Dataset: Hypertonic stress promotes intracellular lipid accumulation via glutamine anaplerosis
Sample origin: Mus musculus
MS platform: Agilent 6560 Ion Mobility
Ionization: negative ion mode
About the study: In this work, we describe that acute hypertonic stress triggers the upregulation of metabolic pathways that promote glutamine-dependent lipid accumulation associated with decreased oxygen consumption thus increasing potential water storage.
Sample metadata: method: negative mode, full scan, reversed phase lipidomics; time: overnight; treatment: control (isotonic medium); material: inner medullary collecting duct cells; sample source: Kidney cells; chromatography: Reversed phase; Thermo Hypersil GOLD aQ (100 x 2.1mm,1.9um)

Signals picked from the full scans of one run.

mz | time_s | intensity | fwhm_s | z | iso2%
1416.1365 | 815 | 1.5e4 | 9 | 1 | 45
1364.1003 | 815 | 1.5e4 | 9 | 1 | -
688.5260 | 815 | 8.2e3 | 16 | - | -
772.5532 | 816 | 1.8e4 | 13 | 1 | -
1441.1042 | 816 | 9.4e3 | 11 | 1 | 72
1675.1682 | 818 | 1.5e4 | 9 | - | -
1450.8757 | 818 | 9.0e3 | 6 | 1 | -
1515.0956 | 818 | 8.3e3 | 5 | - | -
622.5246 | 818 | 8.0e3 | 9 | - | -
957.5672 | 819 | 1.5e4 | 9 | 1 | -
719.6556 | 819 | 1.3e4 | 42 | 1 | -
868.6102 | 819 | 1.2e4 | 6 | - | -
176.9979 | 819 | 8.3e3 | 24 | - | -
1577.1473 | 820 | 8.4e3 | 9 | - | -
692.6617 | 820 | 8.2e3 | 49 | - | -
1534.1190 | 820 | 7.7e3 | 11 | - | -
853.6376 | 821 | 1.3e4 | 20 | 1 | -
844.5523 | 821 | 1.3e4 | 4 | - | -
781.5693 | 822 | 1.3e4 | 12 | - | -
1567.1245 | 822 | 1.0e4 | 6 | 1 | -
619.5998 | 822 | 8.3e3 | 31 | - | -
1641.1331 | 822 | 8.3e3 | 8 | - | -
573.0266 | 822 | 7.9e3 | 15 | - | -
545.0228 | 822 | 7.6e3 | 47 | - | -
1554.1385 | 823 | 1.4e4 | 22 | 1 | 72
1578.1098 | 823 | 1.2e4 | 13 | 1 | -
1479.0976 | 823 | 1.2e4 | 18 | - | -
1642.1841 | 823 | 1.1e4 | 19 | 1 | -
451.0128 | 823 | 8.5e3 | 12 | - | -
629.0304 | 823 | 8.1e3 | 16 | - | -
547.0232 | 823 | 7.7e3 | 51 | - | -
1546.1449 | 824 | 2.0e4 | 9 | 1 | -
773.5732 | 824 | 1.5e4 | 9 | - | -
591.5708 | 824 | 1.4e4 | 39 | - | -
689.6435 | 824 | 1.2e4 | 27 | - | -
1572.1537 | 824 | 1.1e4 | 11 | 1 | -
837.5477 | 824 | 1.1e4 | 13 | - | -
280.9985 | 824 | 9.0e3 | 18 | - | -
779.0458 | 824 | 8.7e3 | 5 | - | -
859.0516 | 824 | 8.5e3 | 20 | - | -
619.0307 | 824 | 8.5e3 | 45 | - | -
401.0077 | 824 | 8.4e3 | 31 | - | -
389.0075 | 824 | 8.4e3 | 7 | - | -
755.0434 | 824 | 8.4e3 | 39 | - | -
747.0420 | 824 | 8.3e3 | 25 | - | -
687.0393 | 824 | 8.2e3 | 11 | - | -
465.0163 | 824 | 8.2e3 | 16 | - | -
595.0263 | 824 | 8.1e3 | 37 | - | -
543.0269 | 824 | 8.0e3 | 36 | - | -
363.0074 | 824 | 7.9e3 | 14 | - | -
759.0422 | 824 | 7.8e3 | 29 | - | -
333.0104 | 824 | 7.7e3 | 10 | - | -
763.0402 | 824 | 7.7e3 | 17 | - | -
641.0338 | 824 | 7.7e3 | 17 | - | -
683.0361 | 824 | 7.6e3 | 15 | - | -
877.5825 | 825 | 1.6e4 | 13 | 1 | -
1626.1952 | 825 | 1.4e4 | 14 | 1 | 55
1584.1534 | 825 | 1.3e4 | 14 | 1 | 67
319.0029 | 825 | 8.6e3 | 31 | - | -
625.0322 | 825 | 7.8e3 | 40 | - | -
739.0409 | 825 | 7.7e3 | 25 | - | -
477.0188 | 825 | 7.7e3 | 26 | - | -
761.0440 | 825 | 7.6e3 | 25 | - | -
583.0279 | 825 | 7.6e3 | 42 | - | -
1600.1726 | 826 | 1.8e4 | 27 | 1 | -
649.6119 | 826 | 1.6e4 | 25 | 1 | -
581.5256 | 826 | 1.0e4 | 40 | - | -
308.9998 | 826 | 1.0e4 | 39 | - | -
405.0138 | 826 | 8.5e3 | 18 | - | -
1581.1458 | 826 | 8.2e3 | 18 | 1 | -
659.0333 | 826 | 7.8e3 | 10 | - | -
555.0241 | 826 | 7.6e3 | 16 | - | -
924.5938 | 827 | 1.8e4 | 17 | 1 | -
908.6018 | 827 | 1.5e4 | 11 | 1 | -
835.7373 | 827 | 9.4e3 | 36 | - | -
823.5657 | 827 | 9.1e3 | 6 | - | -
605.5849 | 827 | 8.9e3 | 17 | - | -
469.0194 | 827 | 8.8e3 | 24 | - | -
1652.2109 | 827 | 8.3e3 | 6 | - | -
319.0005 | 827 | 8.1e3 | 17 | - | -
355.0140 | 827 | 7.9e3 | 24 | - | -
798.5301 | 827 | 7.9e3 | 4 | - | -
591.0294 | 827 | 7.8e3 | 36 | - | -
807.0477 | 827 | 7.8e3 | 32 | - | -
387.0147 | 827 | 7.7e3 | 6 | - | -
843.0495 | 827 | 7.7e3 | 24 | - | -
795.0436 | 827 | 7.6e3 | 13 | - | -
529.0226 | 827 | 7.6e3 | 38 | - | -
1452.0771 | 828 | 2.0e4 | 8 | 1 | -
421.1878 | 828 | 9.1e3 | 23 | - | -
837.6053 | 828 | 8.6e3 | 5 | - | -
1165.7557 | 829 | 1.9e4 | 8 | 1 | -
819.7269 | 829 | 8.7e3 | 6 | - | -
733.6730 | 829 | 8.3e3 | 43 | - | -
1480.1085 | 830 | 2.1e4 | 10 | 1 | -
1433.0968 | 830 | 1.5e4 | 14 | 1 | -
779.7054 | 830 | 1.1e4 | 57 | - | -
1458.1094 | 830 | 1.1e4 | 14 | 1 | -
1191.7714 | 830 | 9.3e3 | 7 | 1 | -
826.5897 | 831 | 2.0e4 | 10 | - | -
903.5970 | 831 | 1.7e4 | 12 | 1 | -
932.6374 | 831 | 7.7e3 | 5 | - | -
1522.1376 | 832 | 2.3e4 | 21 | 1 | -
1516.1052 | 832 | 1.8e4 | 14 | 1 | -
679.6219 | 832 | 1.3e4 | 36 | 1 | -
862.5572 | 832 | 1.2e4 | 13 | - | -
1280.0803 | 832 | 9.9e3 | 14 | - | -
1580.1440 | 832 | 9.7e3 | 29 | - | -
906.6168 | 832 | 9.5e3 | 7 | - | -
852.6115 | 832 | 9.2e3 | 14 | - | -
631.6026 | 833 | 1.1e4 | 15 | - | -
1527.1472 | 833 | 9.3e3 | 9 | - | -
624.5565 | 833 | 9.1e3 | 5 | - | -
886.5783 | 834 | 1.4e4 | 10 | - | -
1457.1079 | 835 | 1.1e4 | 13 | - | -
821.7290 | 835 | 8.2e3 | 27 | - | -
1506.1311 | 836 | 2.3e4 | 10 | 1 | -
1539.1478 | 836 | 2.2e4 | 26 | 1 | -
1431.0935 | 836 | 2.2e4 | 12 | 1 | -
1589.1709 | 836 | 9.0e3 | 26 | - | -
421.0138 | 836 | 7.6e3 | 6 | - | -
564.5363 | 837 | 2.2e4 | 7 | 1 | -
1558.1535 | 837 | 1.9e4 | 10 | 1 | -
1406.0872 | 837 | 1.8e4 | 10 | 1 | -
1493.0938 | 837 | 1.3e4 | 15 | - | -
1584.1776 | 837 | 1.3e4 | 7 | 1 | -
1518.1066 | 837 | 1.1e4 | 25 | 1 | -
765.6945 | 837 | 1.0e4 | 16 | - | -
1320.0814 | 837 | 9.0e3 | 5 | 1 | -
1503.1444 | 837 | 8.1e3 | 4 | - | -
892.6398 | 838 | 1.6e4 | 10 | 1 | -
901.6152 | 838 | 1.3e4 | 10 | 1 | -
662.5732 | 838 | 1.3e4 | 7 | 1 | -
1255.0708 | 838 | 1.2e4 | 15 | - | -
705.6713 | 839 | 2.0e4 | 12 | 1 | -
759.5636 | 839 | 1.1e4 | 9 | - | -
651.6230 | 839 | 8.1e3 | 12 | - | -
854.6232 | 840 | 1.7e4 | 12 | 1 | -
925.5960 | 840 | 8.7e3 | 4 | - | -
1422.1189 | 841 | 1.6e4 | 12 | 1 | -
1586.2011 | 841 | 1.4e4 | 9 | 1 | -
313.0782 | 841 | 1.4e4 | 4 | - | -
165.0379 | 841 | 1.1e4 | 5 | - | -
239.0594 | 842 | 2.2e4 | 6 | - | -
1576.1822 | 842 | 2.0e4 | 12 | - | -
1475.0294 | 842 | 8.0e3 | 5 | - | -
1487.5312 | 843 | 9.9e3 | 6 | 2 | -
1500.5398 | 843 | 9.4e3 | 4 | 2 | -
1628.2076 | 843 | 8.3e3 | 10 | 1 | 73
1342.1195 | 843 | 8.2e3 | 8 | 1 | -
1550.1678 | 844 | 1.6e4 | 28 | 1 | -
1578.1770 | 844 | 1.5e4 | 10 | 1 | -
865.5926 | 844 | 1.1e4 | 7 | - | -
1481.1539 | 846 | 1.8e4 | 6 | 1 | 72
731.6288 | 846 | 1.2e4 | 5 | - | -
1469.1334 | 847 | 7.6e3 | 5 | - | -
884.6054 | 848 | 2.2e4 | 13 | 1 | -
735.6844 | 848 | 1.7e4 | 12 | 1 | -
1528.1639 | 848 | 9.2e3 | 17 | 1 | 99
1524.1562 | 849 | 2.3e4 | 25 | 1 | 66
721.6690 | 849 | 2.1e4 | 76 | 1 | -
1461.1307 | 849 | 2.1e4 | 7 | 1 | 73
908.6366 | 850 | 2.2e4 | 10 | 1 | -
1489.1405 | 850 | 1.8e4 | 8 | - | -
1487.1490 | 850 | 1.8e4 | 8 | - | -
1556.1556 | 850 | 8.2e3 | 6 | 1 | -
813.6054 | 851 | 2.1e4 | 16 | - | -
1296.0802 | 851 | 1.5e4 | 8 | 1 | 50
747.6859 | 851 | 1.1e4 | 58 | - | -
1504.1476 | 851 | 9.6e3 | 16 | 1 | -
647.6335 | 852 | 1.8e4 | 13 | 1 | -
1588.1921 | 854 | 1.1e4 | 44 | - | -
1589.2222 | 854 | 9.6e3 | 15 | - | -
1527.1691 | 854 | 8.7e3 | 18 | - | -
1600.1487 | 855 | 1.3e4 | 8 | 1 | -
1503.1556 | 855 | 7.7e3 | 18 | - | -
1566.1827 | 857 | 2.3e4 | 10 | 1 | 88
1628.2104 | 857 | 8.3e3 | 10 | 1 | -
1630.2310 | 858 | 2.0e4 | 22 | 1 | 59
1688.1994 | 859 | 1.9e4 | 11 | 1 | 61
824.5791 | 859 | 1.2e4 | 18 | 1 | -
862.6324 | 860 | 8.4e3 | 18 | - | -
1412.1618 | 860 | 7.7e3 | 4 | 1 | -
578.5513 | 861 | 1.9e4 | 7 | 1 | -
1570.1935 | 862 | 8.2e3 | 11 | - | -
1452.8908 | 863 | 2.3e4 | 9 | 1 | 38
968.5814 | 863 | 9.5e3 | 18 | - | -
649.6450 | 864 | 1.3e4 | 19 | - | -
1530.1829 | 864 | 9.0e3 | 12 | - | -
848.5915 | 864 | 7.7e3 | 14 | - | -
839.6207 | 864 | 7.6e3 | 7 | - | -
1549.2043 | 864 | 7.6e3 | 6 | - | -
838.5634 | 865 | 1.4e4 | 28 | 1 | -
493.4983 | 865 | 8.8e3 | 27 | - | -
1556.1978 | 865 | 7.7e3 | 12 | - | -
1672.2393 | 866 | 1.2e4 | 18 | 1 | 64
897.6314 | 867 | 1.9e4 | 14 | 1 | -
923.6461 | 867 | 1.6e4 | 17 | 1 | -
743.5851 | 867 | 1.5e4 | 15 | - | -
848.7727 | 867 | 7.6e3 | 10 | - | -
1584.1842 | 868 | 1.2e4 | 23 | 1 | -
775.5834 | 868 | 1.0e4 | 11 | - | -
622.5808 | 868 | 9.7e3 | 6 | - | -
864.5738 | 869 | 1.2e4 | 8 | - | -
571.0274 | 869 | 7.8e3 | 17 | - | -
927.6125 | 870 | 1.9e4 | 26 | - | -
801.6099 | 870 | 9.3e3 | 7 | - | -
375.0037 | 870 | 8.7e3 | 9 | - | -
726.6232 | 871 | 1.0e4 | 4 | - | -
769.5976 | 871 | 1.0e4 | 18 | - | -
952.6262 | 871 | 8.9e3 | 16 | - | -
661.6469 | 872 | 1.3e4 | 31 | - | -
799.0518 | 872 | 8.2e3 | 17 | - | -
231.0034 | 872 | 8.0e3 | 6 | - | -
731.6905 | 873 | 1.9e4 | 17 | 1 | -
539.0229 | 873 | 8.4e3 | 24 | - | -
239.0593 | 874 | 1.7e4 | 6 | - | -
313.0783 | 874 | 1.6e4 | 5 | - | -
165.0399 | 874 | 1.3e4 | 6 | - | -
417.0098 | 874 | 9.9e3 | 25 | - | -
242.9880 | 874 | 9.6e3 | 18 | - | -
557.0217 | 874 | 9.0e3 | 8 | - | -
176.9980 | 874 | 8.9e3 | 19 | - | -
297.0012 | 874 | 8.7e3 | 15 | - | -
765.6980 | 874 | 7.7e3 | 21 | - | -
903.0595 | 874 | 7.7e3 | 10 | - | -
401.0138 | 875 | 9.7e3 | 9 | - | -
904.6356 | 875 | 9.6e3 | 7 | - | -
872.6754 | 875 | 9.3e3 | 4 | - | -
337.0016 | 875 | 8.9e3 | 13 | - | -
697.0424 | 875 | 8.6e3 | 12 | - | -
343.0043 | 875 | 7.7e3 | 23 | - | -
877.6146 | 876 | 1.4e4 | 16 | - | -
365.0129 | 876 | 9.3e3 | 10 | - | -
347.0053 | 876 | 8.4e3 | 10 | - | -
304.9977 | 876 | 8.4e3 | 11 | - | -
180.9901 | 876 | 8.2e3 | 9 | - | -
761.5168 | 876 | 1.3e4 | 59 | - | -
413.0114 | 876 | 1.1e4 | 25 | - | -
811.5311 | 876 | 9.1e3 | 24 | - | -
441.0098 | 876 | 9.0e3 | 11 | - | -
507.4780 | 876 | 8.4e3 | 40 | - | -
361.0105 | 876 | 8.3e3 | 8 | - | -
1474.1462 | 876 | 8.2e3 | 4 | - | -
768.5863 | 877 | 2.1e4 | 20 | - | -
1458.1238 | 877 | 1.7e4 | 7 | 1 | -
903.6307 | 877 | 1.6e4 | 12 | - | -
507.5130 | 877 | 1.3e4 | 25 | - | -
775.7221 | 877 | 1.2e4 | 43 | - | -
353.0068 | 877 | 9.3e3 | 17 | - | -
407.0079 | 877 | 9.1e3 | 17 | - | -
565.5204 | 877 | 7.9e3 | 10 | - | -
820.6096 | 878 | 1.5e4 | 28 | - | -
1544.1830 | 878 | 1.1e4 | 16 | - | -
419.0102 | 878 | 9.2e3 | 9 | - | -
775.5660 | 878 | 8.7e3 | 15 | - | -
1492.9225 | 879 | 1.2e4 | 8 | 1 | -
1568.1937 | 879 | 9.4e3 | 6 | 1 | -
155.0711 | 879 | 7.8e3 | 22 | - | -
1484.1392 | 880 | 1.4e4 | 8 | 1 | -
481.0145 | 880 | 1.1e4 | 33 | - | -
806.7356 | 880 | 9.4e3 | 20 | - | -
579.5357 | 880 | 7.9e3 | 23 | - | -
821.7513 | 881 | 1.5e4 | 52 | 1 | -
692.6612 | 881 | 1.4e4 | 26 | - | -
1460.1350 | 881 | 1.3e4 | 9 | 1 | -
549.5245 | 881 | 1.2e4 | 78 | - | -
757.0445 | 881 | 1.0e4 | 28 | - | -
1510.1523 | 881 | 9.3e3 | 4 | - | -
592.5694 | 882 | 2.1e4 | 10 | 1 | -
1534.8942 | 882 | 1.8e4 | 8 | 1 | -
618.5824 | 883 | 1.1e4 | 5 | - | -
1016.7243 | 884 | 1.8e4 | 8 | 1 | -
673.6495 | 884 | 1.7e4 | 11 | - | -
722.6727 | 884 | 1.1e4 | 10 | - | -
283.0026 | 884 | 9.6e3 | 13 | - | -
1512.1651 | 884 | 9.1e3 | 8 | 1 | 99
703.6590 | 884 | 8.9e3 | 15 | - | -
813.0515 | 884 | 8.4e3 | 48 | - | -
773.7358 | 884 | 7.7e3 | 6 | - | -
990.7084 | 885 | 2.1e4 | 7 | 1 | -
1135.7179 | 885 | 1.1e4 | 17 | 1 | -
925.0603 | 885 | 7.9e3 | 15 | - | -
1488.1651 | 886 | 1.3e4 | 12 | 1 | -
369.0040 | 886 | 1.3e4 | 33 | - | -
993.0642 | 886 | 8.1e3 | 8 | - | -
1545.1792 | 886 | 7.8e3 | 6 | - | -
875.6830 | 887 | 1.5e4 | 10 | - | -
774.5605 | 887 | 1.4e4 | 27 | - | -
693.6586 | 887 | 1.0e4 | 12 | - | -
279.0024 | 887 | 7.8e3 | 7 | - | -
850.6059 | 888 | 9.2e3 | 7 | - | -
315.0070 | 888 | 8.4e3 | 13 | - | -
973.0595 | 888 | 8.0e3 | 9 | - | -
919.6263 | 889 | 1.5e4 | 11 | 1 | -
667.0363 | 889 | 1.1e4 | 59 | - | -
861.0539 | 889 | 9.3e3 | 41 | - | -
947.0589 | 889 | 8.6e3 | 20 | - | -
955.0608 | 889 | 8.1e3 | 8 | - | -
975.0610 | 889 | 8.1e3 | 23 | - | -
963.0622 | 889 | 7.8e3 | 19 | - | -
811.5300 | 890 | 7.8e3 | 8 | - | -
224.9983 | 891 | 1.0e4 | 27 | - | -
315.0034 | 891 | 1.0e4 | 9 | - | -
911.6507 | 892 | 2.2e4 | 18 | 1 | -
910.6487 | 892 | 2.1e4 | 31 | - | -
427.0147 | 892 | 1.2e4 | 56 | - | -
247.0000 | 892 | 1.1e4 | 31 | - | -
264.9908 | 892 | 9.7e3 | 15 | - | -
255.0051 | 892 | 8.6e3 | 10 | - | -
957.0617 | 892 | 8.4e3 | 25 | - | -
299.0010 | 893 | 1.2e4 | 28 | - | -
747.0439 | 893 | 1.1e4 | 50 | - | -
617.0317 | 893 | 1.0e4 | 50 | - | -
859.0531 | 893 | 9.7e3 | 23 | - | -
1207.8034 | 894 | 1.3e4 | 4 | - | -
345.0070 | 894 | 1.2e4 | 48 | - | -
547.0192 | 894 | 1.1e4 | 11 | - | -
284.9972 | 894 | 1.0e4 | 8 | - | -
243.1600 | 894 | 9.4e3 | 31 | - | -
874.6411 | 894 | 9.3e3 | 11 | - | -
935.0597 | 894 | 8.5e3 | 22 | - | -
579.5351 | 895 | 1.3e4 | 10 | - | -
361.0077 | 895 | 1.1e4 | 39 | - | -
467.0166 | 895 | 1.1e4 | 60 | - | -
877.7837 | 895 | 1.1e4 | 76 | - | -
819.0489 | 895 | 1.1e4 | 44 | - | -
507.4778 | 895 | 8.8e3 | 4 | - | -
229.1439 | 895 | 8.7e3 | 29 | - | -
961.8492 | 895 | 8.7e3 | 6 | - | -
937.0607 | 895 | 8.7e3 | 30 | - | -
808.6629 | 896 | 1.6e4 | 8 | 1 | -
807.7419 | 896 | 1.5e4 | 35 | - | -
861.7815 | 896 | 1.5e4 | 39 | - | -
922.6590 | 896 | 1.4e4 | 6 | 1 | -
640.5891 | 896 | 1.2e4 | 4 | - | -
820.7466 | 896 | 1.1e4 | 44 | - | -
759.0445 | 896 | 1.1e4 | 63 | - | -
783.0473 | 896 | 1.0e4 | 55 | - | -
539.0252 | 896 | 9.8e3 | 33 | - | -
933.8173 | 896 | 9.1e3 | 30 | - | -
963.8531 | 896 | 8.9e3 | 5 | - | -
943.0612 | 896 | 8.8e3 | 34 | - | -
907.0589 | 896 | 8.7e3 | 34 | - | -
965.0617 | 896 | 8.3e3 | 28 | - | -
985.0633 | 896 | 8.3e3 | 13 | - | -
896.6470 | 897 | 1.8e4 | 6 | - | -
847.7790 | 897 | 1.5e4 | 102 | - | -
453.0155 | 897 | 1.2e4 | 47 | - | -
509.0226 | 897 | 1.2e4 | 53 | - | -
429.0158 | 897 | 1.1e4 | 45 | - | -
337.0062 | 897 | 1.1e4 | 33 | - | -
565.5539 | 897 | 1.1e4 | 42 | - | -
271.1906 | 897 | 9.8e3 | 15 | - | -
859.7751 | 897 | 9.5e3 | 19 | - | -
831.7685 | 897 | 9.5e3 | 22 | - | -
917.0584 | 897 | 9.4e3 | 37 | - | -
285.2064 | 897 | 9.0e3 | 8 | - | -
921.8124 | 897 | 9.0e3 | 25 | - | -
897.0557 | 897 | 8.8e3 | 59 | - | -
945.0600 | 897 | 8.6e3 | 29 | - | -
939.0586 | 897 | 8.4e3 | 28 | - | -
935.8217 | 897 | 8.3e3 | 16 | - | -
949.0610 | 897 | 8.1e3 | 40 | - | -
244.9856 | 898 | 1.3e4 | 24 | - | -
399.0119 | 898 | 1.2e4 | 53 | - | -
875.7878 | 898 | 1.1e4 | 71 | - | -
759.7215 | 898 | 1.1e4 | 9 | - | -
898.6488 | 898 | 1.1e4 | 16 | - | -
425.0125 | 898 | 1.1e4 | 43 | - | -
887.0556 | 898 | 1.0e4 | 40 | - | -
793.0473 | 898 | 1.0e4 | 46 | - | -
917.8170 | 898 | 9.0e3 | 9 | - | -
995.0625 | 898 | 8.9e3 | 14 | - | -
891.0558 | 898 | 8.8e3 | 47 | - | -
369.0076 | 899 | 1.3e4 | 17 | - | -
431.0078 | 899 | 1.2e4 | 50 | - | -
593.0293 | 899 | 1.2e4 | 49 | - | -
905.8127 | 899 | 1.1e4 | 79 | - | -
664.6277 | 899 | 1.1e4 | 8 | - | -
274.9986 | 899 | 1.0e4 | 42 | - | -
869.0544 | 899 | 1.0e4 | 55 | - | -
713.0398 | 899 | 9.9e3 | 52 | - | -
895.0569 | 899 | 9.1e3 | 47 | - | -
925.0592 | 899 | 8.7e3 | 17 | - | -
941.0618 | 899 | 8.7e3 | 27 | - | -
929.0583 | 899 | 8.5e3 | 42 | - | -
162.9826 | 899 | 8.4e3 | 7 | - | -
239.0592 | 900 | 1.4e4 | 4 | - | -
204.9905 | 900 | 1.4e4 | 44 | - | -
919.8226 | 900 | 1.1e4 | 60 | - | -
613.0286 | 900 | 1.1e4 | 51 | - | -
266.9993 | 900 | 1.0e4 | 7 | - | -
844.9474 | 900 | 9.9e3 | 14 | - | -
1144.9277 | 900 | 9.8e3 | 47 | - | -
875.0545 | 900 | 9.7e3 | 52 | - | -
848.7787 | 900 | 9.4e3 | 42 | - | -
953.0618 | 900 | 9.4e3 | 30 | - | -
905.0578 | 900 | 8.7e3 | 36 | - | -
961.0634 | 900 | 8.6e3 | 7 | - | -
